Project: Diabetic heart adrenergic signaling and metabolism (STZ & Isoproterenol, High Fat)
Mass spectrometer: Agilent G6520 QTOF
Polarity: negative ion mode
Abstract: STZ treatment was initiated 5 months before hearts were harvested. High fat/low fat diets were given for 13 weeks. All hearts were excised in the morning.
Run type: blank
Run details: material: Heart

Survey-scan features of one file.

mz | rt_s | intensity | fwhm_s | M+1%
256.239 | 1958 | 7.7e2 | 8 | -
345.081 | 1958 | 5.8e2 | 7 | -
330.977 | 1959 | 6.1e2 | 26 | -
116.962 | 1960 | 1.3e3 | 75 | -
693.977 | 1960 | 5.5e2 | 11 | -
241.216 | 1961 | 6.6e2 | 32 | -
193.055 | 1961 | 5.9e2 | 39 | -
210.929 | 1961 | 5.1e2 | 16 | -
230.919 | 1962 | 5.3e2 | 14 | -
1010.005 | 1963 | 8.1e2 | 163 | -
325.183 | 1963 | 5.5e2 | 19 | -
465.128 | 1964 | 8.8e2 | 9 | -
130.994 | 1964 | 8.3e2 | 8 | -
442.139 | 1964 | 6.7e2 | 21 | -
380.905 | 1964 | 5.9e2 | 8 | -
233.000 | 1965 | 1.0e3 | 10 | -
285.100 | 1967 | 1.0e3 | 20 | -
214.917 | 1967 | 6.0e2 | 31 | -
330.919 | 1968 | 7.7e2 | 35 | -
311.170 | 1968 | 5.8e2 | 29 | -
430.980 | 1968 | 5.5e2 | 21 | -
285.102 | 1971 | 1.1e3 | 5 | -
120.039 | 1971 | 9.3e2 | 89 | -
196.905 | 1971 | 6.5e2 | 30 | -
392.292 | 1972 | 8.3e2 | 53 | -
635.210 | 1972 | 6.7e2 | 94 | -
280.903 | 1972 | 6.6e2 | 25 | -
227.204 | 1973 | 5.5e2 | 11 | -
711.941 | 1974 | 9.7e2 | 80 | -
280.987 | 1974 | 6.9e2 | 5 | -
329.286 | 1974 | 5.6e2 | 15 | -
984.993 | 1974 | 5.5e2 | 56 | -
233.000 | 1975 | 1.0e3 | 13 | -
138.942 | 1975 | 5.6e2 | 52 | -
116.929 | 1977 | 1.0e3 | 101 | -
180.988 | 1977 | 7.0e2 | 13 | -
288.907 | 1977 | 5.5e2 | 34 | -
210.933 | 1977 | 5.5e2 | 42 | -
702.515 | 1978 | 8.5e2 | 21 | -
271.103 | 1978 | 6.9e2 | 10 | -
293.180 | 1978 | 5.9e2 | 16 | -
260.918 | 1979 | 7.3e2 | 7 | -
966.000 | 1980 | 8.4e2 | 111 | -
286.913 | 1981 | 1.1e3 | 31 | -
171.140 | 1982 | 6.6e2 | 10 | -
176.897 | 1983 | 8.7e2 | 13 | -
260.920 | 1983 | 8.3e2 | 35 | -
208.071 | 1985 | 8.0e2 | 19 | -
98.951 | 1985 | 6.1e2 | 20 | -
247.053 | 1986 | 7.9e2 | 13 | -
280.986 | 1986 | 7.2e2 | 10 | -
465.126 | 1987 | 1.1e3 | 14 | -
174.058 | 1987 | 7.6e2 | 33 | -
824.981 | 1987 | 5.1e2 | 55 | -
230.986 | 1988 | 7.2e2 | 41 | -
195.905 | 1989 | 7.2e2 | 8 | -
693.968 | 1989 | 7.0e2 | 42 | -
330.980 | 1989 | 5.2e2 | 7 | -
157.122 | 1990 | 7.2e2 | 15 | -
180.989 | 1990 | 6.1e2 | 7 | -
285.098 | 1991 | 9.4e2 | 20 | -
233.004 | 1992 | 1.2e3 | 11 | -
233.043 | 1992 | 1.1e3 | 41 | -
247.048 | 1992 | 1.1e3 | 35 | -
443.132 | 1992 | 8.8e2 | 48 | -
442.132 | 1992 | 7.0e2 | 16 | -
230.989 | 1992 | 6.5e2 | 13 | -
993.944 | 1992 | 5.3e2 | 14 | -
465.138 | 1993 | 8.4e2 | 8 | -
380.975 | 1994 | 7.1e2 | 60 | -
271.099 | 1995 | 9.1e2 | 10 | -
330.919 | 1996 | 9.8e2 | 23 | -
233.925 | 1996 | 7.4e2 | 25 | -
285.102 | 1997 | 9.3e2 | 19 | -
173.958 | 1997 | 6.3e2 | 40 | -
202.054 | 1997 | 6.1e2 | 22 | -
325.182 | 1997 | 6.0e2 | 9 | -
325.025 | 1998 | 5.7e2 | 17 | -
256.236 | 1999 | 7.8e2 | 74 | -
171.139 | 1999 | 6.8e2 | 86 | -
141.017 | 1999 | 5.7e2 | 8 | -
162.839 | 1999 | 5.2e2 | 64 | -
177.043 | 2000 | 8.8e2 | 24 | -
480.970 | 2000 | 5.3e2 | 79 | -
442.137 | 2001 | 8.0e2 | 32 | -
196.905 | 2001 | 6.1e2 | 9 | -
271.102 | 2002 | 7.5e2 | 15 | -
195.811 | 2002 | 7.3e2 | 77 | -
233.001 | 2003 | 1.3e3 | 79 | -
208.072 | 2003 | 1.2e3 | 47 | -
263.009 | 2003 | 8.8e2 | 10 | -
325.186 | 2005 | 5.8e2 | 11 | -
1015.990 | 2005 | 5.4e2 | 8 | -
227.201 | 2006 | 7.0e2 | 66 | -
174.955 | 2006 | 5.1e2 | 16 | -
286.912 | 2008 | 8.2e2 | 21 | -
210.931 | 2008 | 5.1e2 | 29 | -
247.051 | 2009 | 8.9e2 | 8 | -
275.104 | 2009 | 7.0e2 | 18 | -
234.922 | 2009 | 5.5e2 | 8 | -
289.061 | 2010 | 1.1e3 | 5 | -
691.976 | 2010 | 7.5e2 | 63 | -
263.005 | 2010 | 7.2e2 | 11 | -
138.942 | 2010 | 6.6e2 | 12 | -
889.964 | 2010 | 5.4e2 | 16 | -
367.245 | 2010 | 5.3e2 | 30 | -
284.270 | 2011 | 6.1e2 | 12 | -
981.292 | 2011 | 5.4e2 | 21 | -
272.885 | 2012 | 9.0e2 | 65 | -
330.977 | 2012 | 6.9e2 | 13 | -
314.905 | 2012 | 5.3e2 | 12 | -
325.032 | 2013 | 6.2e2 | 7 | -
600.234 | 2013 | 5.5e2 | 28 | -
311.169 | 2015 | 6.4e2 | 33 | -
271.099 | 2015 | 6.3e2 | 20 | -
176.900 | 2016 | 1.0e3 | 41 | -
711.936 | 2016 | 8.0e2 | 7 | -
174.060 | 2016 | 6.2e2 | 13 | -
289.058 | 2017 | 1.0e3 | 4 | -
318.882 | 2017 | 8.1e2 | 75 | -
442.132 | 2017 | 6.9e2 | 9 | -
744.953 | 2017 | 5.6e2 | 103 | -
247.047 | 2018 | 1.2e3 | 28 | -
208.070 | 2018 | 8.1e2 | 17 | -
877.948 | 2018 | 6.9e2 | 22 | -
141.017 | 2018 | 5.8e2 | 15 | -
242.964 | 2018 | 5.2e2 | 34 | -
465.129 | 2019 | 9.2e2 | 33 | 40
263.008 | 2021 | 7.1e2 | 29 | -
330.974 | 2021 | 5.4e2 | 8 | -
289.062 | 2022 | 1.1e3 | 13 | -
233.045 | 2022 | 1.0e3 | 14 | -
1010.005 | 2022 | 7.6e2 | 94 | -
430.974 | 2022 | 6.5e2 | 46 | -
260.917 | 2022 | 5.6e2 | 13 | -
288.907 | 2023 | 5.5e2 | 15 | -
280.981 | 2024 | 7.0e2 | 19 | -
442.140 | 2024 | 5.4e2 | 6 | -
367.242 | 2025 | 6.3e2 | 11 | -
235.000 | 2027 | 6.1e2 | 15 | -
249.035 | 2027 | 6.0e2 | 9 | -
233.924 | 2027 | 5.9e2 | 5 | -
330.916 | 2029 | 7.2e2 | 9 | -
195.907 | 2030 | 6.2e2 | 23 | -
197.808 | 2030 | 5.6e2 | 21 | -
280.986 | 2031 | 6.8e2 | 8 | -
157.124 | 2031 | 5.7e2 | 6 | -
174.059 | 2031 | 5.6e2 | 53 | -
230.986 | 2032 | 6.7e2 | 35 | -
141.015 | 2032 | 5.7e2 | 16 | -
332.907 | 2032 | 5.4e2 | 8 | -
176.897 | 2033 | 1.2e3 | 29 | -
275.107 | 2033 | 1.0e3 | 92 | -
443.134 | 2035 | 1.0e3 | 44 | -
230.918 | 2037 | 6.3e2 | 42 | -
177.042 | 2038 | 7.6e2 | 65 | -
465.131 | 2039 | 1.0e3 | 23 | 34
128.035 | 2040 | 1.0e3 | 49 | -
276.933 | 2040 | 5.7e2 | 42 | -
233.925 | 2040 | 5.3e2 | 16 | -
293.180 | 2041 | 8.0e2 | 11 | -
202.055 | 2041 | 5.1e2 | 23 | -
284.268 | 2042 | 5.3e2 | 30 | -
280.984 | 2043 | 5.1e2 | 15 | -
325.185 | 2044 | 5.8e2 | 34 | -
271.100 | 2045 | 8.2e2 | 24 | -
330.978 | 2045 | 8.1e2 | 17 | -
230.987 | 2045 | 6.8e2 | 10 | -
314.905 | 2045 | 6.2e2 | 25 | -
275.105 | 2046 | 7.3e2 | 13 | -
877.948 | 2046 | 5.3e2 | 28 | -
111.001 | 2047 | 6.7e2 | 56 | -
318.878 | 2047 | 6.2e2 | 22 | -
281.248 | 2047 | 5.1e2 | 19 | -
286.912 | 2048 | 8.9e2 | 66 | -
234.997 | 2048 | 6.2e2 | 10 | -
195.904 | 2050 | 5.9e2 | 15 | -
982.268 | 2050 | 5.1e2 | 10 | -
256.235 | 2051 | 6.7e2 | 28 | -
430.976 | 2051 | 5.6e2 | 43 | -
272.882 | 2052 | 8.5e2 | 15 | -
325.028 | 2052 | 6.3e2 | 14 | -
423.227 | 2052 | 5.1e2 | 16 | -
208.938 | 2053 | 1.0e3 | 9 | -
325.185 | 2053 | 6.5e2 | 24 | -
247.051 | 2054 | 1.0e3 | 29 | -
330.920 | 2054 | 7.7e2 | 46 | -
173.958 | 2054 | 5.7e2 | 42 | -
210.934 | 2054 | 5.7e2 | 15 | -
318.884 | 2056 | 5.9e2 | 16 | -
842.978 | 2056 | 5.4e2 | 15 | -
193.054 | 2057 | 5.3e2 | 40 | -
230.989 | 2058 | 7.4e2 | 20 | -
230.915 | 2058 | 5.2e2 | 22 | -
285.099 | 2060 | 1.0e3 | 64 | -
195.811 | 2060 | 6.0e2 | 45 | -
235.001 | 2060 | 5.5e2 | 23 | -
241.217 | 2060 | 5.5e2 | 48 | -
247.046 | 2061 | 8.4e2 | 10 | -
196.907 | 2061 | 6.5e2 | 17 | -
